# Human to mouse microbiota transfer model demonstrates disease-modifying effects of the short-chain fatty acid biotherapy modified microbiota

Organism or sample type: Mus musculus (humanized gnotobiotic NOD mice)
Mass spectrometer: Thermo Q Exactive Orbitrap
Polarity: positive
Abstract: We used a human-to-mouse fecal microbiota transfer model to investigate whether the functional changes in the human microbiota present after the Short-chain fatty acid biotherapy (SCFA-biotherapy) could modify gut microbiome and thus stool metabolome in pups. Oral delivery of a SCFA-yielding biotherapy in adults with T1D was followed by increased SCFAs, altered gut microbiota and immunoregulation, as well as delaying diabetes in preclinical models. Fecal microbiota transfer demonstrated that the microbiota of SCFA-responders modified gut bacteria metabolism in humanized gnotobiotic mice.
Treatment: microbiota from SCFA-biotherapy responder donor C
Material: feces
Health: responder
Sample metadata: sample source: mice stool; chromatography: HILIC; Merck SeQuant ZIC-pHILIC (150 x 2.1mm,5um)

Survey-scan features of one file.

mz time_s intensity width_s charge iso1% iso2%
468.1719 679 1.4e6 15 - - -
288.0884 679 1.2e6 15 - - -
202.0715 679 1.2e6 35 - - -
158.0928 680 4.0e6 16 - - -
236.1138 680 2.0e6 41 - - -
303.1381 680 1.8e6 30 - - -
343.1983 681 2.3e6 22 - - -
277.1037 681 1.6e6 26 - - -
341.1706 681 1.4e6 27 - - -
119.0553 681 1.4e6 13 - - -
483.2470 681 1.3e6 17 - - -
296.0741 682 1.9e6 16 - - -
328.1522 682 1.2e6 21 - - -
277.1184 683 3.3e6 17 - - -
104.0530 683 2.7e6 16 - - -
321.1449 683 1.6e6 8 - - -
350.1368 683 1.5e6 20 - - -
336.1923 683 1.5e6 22 - - -
217.0691 683 1.5e6 37 - - -
156.0726 684 5.5e6 15 - - -
216.0985 684 5.4e6 29 - - -
198.0879 684 1.9e6 19 - - -
357.1646 685 2.6e6 29 - - -
171.0850 685 2.0e6 17 - - -
157.0976 685 1.1e6 19 - - -
158.0584 685 1.0e6 16 - - -
111.0555 686 3.0e6 14 - - -
182.1028 686 1.7e6 14 - - -
345.1304 686 1.7e6 19 - - -
367.1499 686 1.6e6 22 - - -
159.0769 686 1.4e6 12 - - -
355.1495 686 1.1e6 8 - - -
280.1403 687 3.3e6 48 - - -
227.1395 687 2.5e6 24 - - -
314.1722 687 1.6e6 12 - - -
403.2306 687 1.3e6 11 - - -
344.0925 687 1.1e6 15 - - -
221.1137 687 1.0e6 32 - - -
111.0443 688 5.7e6 21 - - -
186.0879 688 2.2e6 15 - - -
251.1396 688 1.8e6 17 - - -
382.1615 688 1.6e6 41 - - -
286.1412 688 2.8e6 25 - - -
236.1499 689 5.7e6 16 1 12 -
206.0666 689 3.3e6 16 - - -
391.1872 689 1.8e6 25 1 40 -
221.0928 689 1.6e6 23 - - -
276.1440 689 1.5e6 27 - - -
274.1284 689 1.4e6 66 - - -
224.0924 690 3.2e6 38 - - -
328.1705 690 3.0e6 34 - - -
258.1339 690 2.0e6 38 - - -
180.0773 691 2.5e6 16 - - -
263.0894 691 2.0e6 17 - - -
231.1343 692 1.6e6 22 - - -
178.1079 693 2.1e6 39 - - -
344.1662 694 1.4e6 18 - - -
173.0562 694 1.1e6 18 - - -
315.1181 695 1.9e6 27 - - -
298.1142 695 1.1e6 39 - - -
293.1137 697 5.7e6 25 - - -
256.1299 697 3.1e6 36 - - -
241.0824 697 1.4e6 19 - - -
388.1227 697 1.3e6 19 - - -
251.1031 698 3.9e6 19 - - -
176.1287 698 3.0e6 15 - - -
205.1387 698 3.0e6 17 - - -
320.1632 698 2.6e6 16 - - -
191.1288 698 2.3e6 14 - - -
245.0831 698 2.3e6 15 - - -
355.1632 698 1.8e6 49 - - -
303.0653 698 1.7e6 17 - - -
189.1523 698 1.5e6 16 - - -
170.9702 698 1.3e6 13 - - -
276.1205 698 1.2e6 16 - - -
227.0797 698 1.1e6 17 - - -
305.1350 698 1.1e6 65 - - -
189.1417 699 2.9e6 7 - - -
189.1098 699 2.2e6 10 - - -
144.0659 699 2.2e6 28 - - -
465.2718 699 1.2e6 20 - - -
465.1685 699 1.2e6 11 - - -
173.1289 699 3.1e6 13 - - -
316.1378 699 2.4e6 23 - - -
140.0822 699 2.3e6 16 - - -
240.1234 699 1.4e6 16 - - -
270.1094 699 1.4e6 12 - - -
172.0973 699 1.3e6 55 - - -
367.1570 699 1.0e6 7 - - -
215.1396 700 2.0e6 33 - - -
127.0394 700 1.2e6 45 - - -
262.1655 700 1.2e6 41 - - -
148.0972 701 5.5e6 34 - - -
138.0553 701 4.4e6 24 - - -
259.0927 701 1.1e6 44 - - -
189.1061 702 2.6e6 15 - - -
417.1922 702 1.0e6 37 - - -
274.1044 703 2.5e6 17 - - -
224.1134 703 2.5e6 54 - - -
261.1298 703 1.1e6 29 - - -
414.2029 704 2.9e6 19 - - -
188.1036 704 2.0e6 17 - - -
285.1438 704 1.6e6 35 - - -
310.1766 704 1.6e6 22 - - -
138.1030 704 1.1e6 19 - - -
184.1086 705 3.9e6 16 - - -
222.1342 705 1.4e6 29 - - -
296.0858 706 1.6e6 14 - - -
349.1608 706 1.3e6 29 - - -
342.0802 706 1.1e6 16 - - -
409.1733 706 1.1e6 27 - - -
379.1981 707 3.3e6 17 - - -
206.0452 707 2.8e6 37 - - -
213.0876 707 2.2e6 17 - - -
287.1375 707 2.2e6 16 - - -
380.1960 707 1.4e6 13 - - -
330.1158 708 3.7e6 52 - - -
214.1080 708 2.2e6 22 - - -
214.1192 708 1.6e6 16 - - -
227.1143 709 2.2e6 16 - - -
305.1235 709 2.0e6 12 - - -
351.1766 709 1.9e6 16 - - -
346.1617 709 1.2e6 32 - - -
214.0826 709 1.2e6 21 - - -
348.1772 709 1.1e6 15 - - -
297.1057 710 4.1e6 50 - - -
654.3103 710 1.3e6 22 - - -
184.0721 712 5.3e6 27 - - -
175.0720 712 4.2e6 17 - - -
347.1245 712 2.4e6 33 - - -
373.1589 712 1.5e6 22 - - -
202.1193 713 2.1e6 16 - - -
222.0548 713 1.6e6 13 - - -
230.1393 714 3.6e6 20 1 19 -
228.0985 714 3.6e6 19 - - -
198.1244 714 3.3e6 13 - - -
146.0816 714 1.9e6 20 - - -
332.1661 714 1.2e6 26 - - -
264.1450 714 1.1e6 29 - - -
294.1202 715 4.6e6 45 - - -
313.1528 715 2.4e6 17 - - -
258.1340 715 2.2e6 18 - - -
301.1386 715 1.6e6 49 - - -
261.1091 715 1.5e6 38 - - -
487.1789 715 1.3e6 10 - - -
359.1581 715 1.1e6 23 - - -
301.1152 716 3.7e6 26 - - -
298.1401 718 2.2e6 15 - - -
220.0822 718 1.9e6 37 - - -
440.1681 718 1.2e6 15 - - -
238.0715 719 3.5e6 24 - - -
316.1017 719 1.7e6 45 - - -
366.1298 719 1.2e6 26 - - -
386.1499 719 1.2e6 22 - - -
212.1288 719 1.1e6 19 - - -
183.0659 720 3.6e6 15 - - -
292.1034 720 3.6e6 44 - - -
165.0552 720 3.3e6 15 1 21 -
246.0974 720 3.1e6 60 - - -
209.1397 720 3.0e6 17 - - -
323.0965 720 1.9e6 28 - - -
331.1285 720 1.5e6 41 - - -
405.1634 720 1.1e6 63 - - -
243.1076 720 1.7e6 18 - - -
288.2039 720 1.6e6 31 - - -
249.0116 720 1.3e6 15 - - -
417.2713 720 1.1e6 17 - - -
261.0950 721 1.5e6 25 - - -
300.1201 721 1.3e6 35 - - -
224.0559 721 1.0e6 18 - - -
330.1540 722 4.0e6 44 - - -
315.0887 722 3.1e6 46 - - -
144.0771 722 2.6e6 14 - - -
336.0671 722 1.8e6 46 - - -
304.1389 722 1.5e6 19 - - -
329.0845 722 1.3e6 52 - - -
213.1239 723 4.1e6 41 - - -
253.0821 723 2.0e6 14 - - -
399.1859 723 1.7e6 12 - - -
104.0708 723 1.6e6 29 - - -
285.0546 723 1.2e6 14 - - -
427.1832 724 1.1e6 35 - - -
185.0927 725 1.3e6 32 - - -
214.0712 726 2.7e6 70 - - -
273.1074 726 2.4e6 46 - - -
168.0660 727 5.4e6 15 - - -
234.0778 727 4.3e6 79 1 16 -
170.0929 727 4.1e6 16 - - -
213.0982 727 2.8e6 109 - - -
260.1975 727 2.3e6 20 - - -
279.1323 727 2.2e6 18 - - -
209.0540 727 1.0e6 15 - - -
267.1210 727 1.0e6 46 - - -
204.1238 728 4.7e6 25 1 13 -
187.0720 728 3.3e6 16 - - -
217.1552 728 1.8e6 19 - - -
154.0503 728 1.5e6 26 - - -
363.1411 729 1.4e6 15 - - -
401.1676 730 1.5e6 60 - - -
404.1657 730 1.2e6 14 - - -
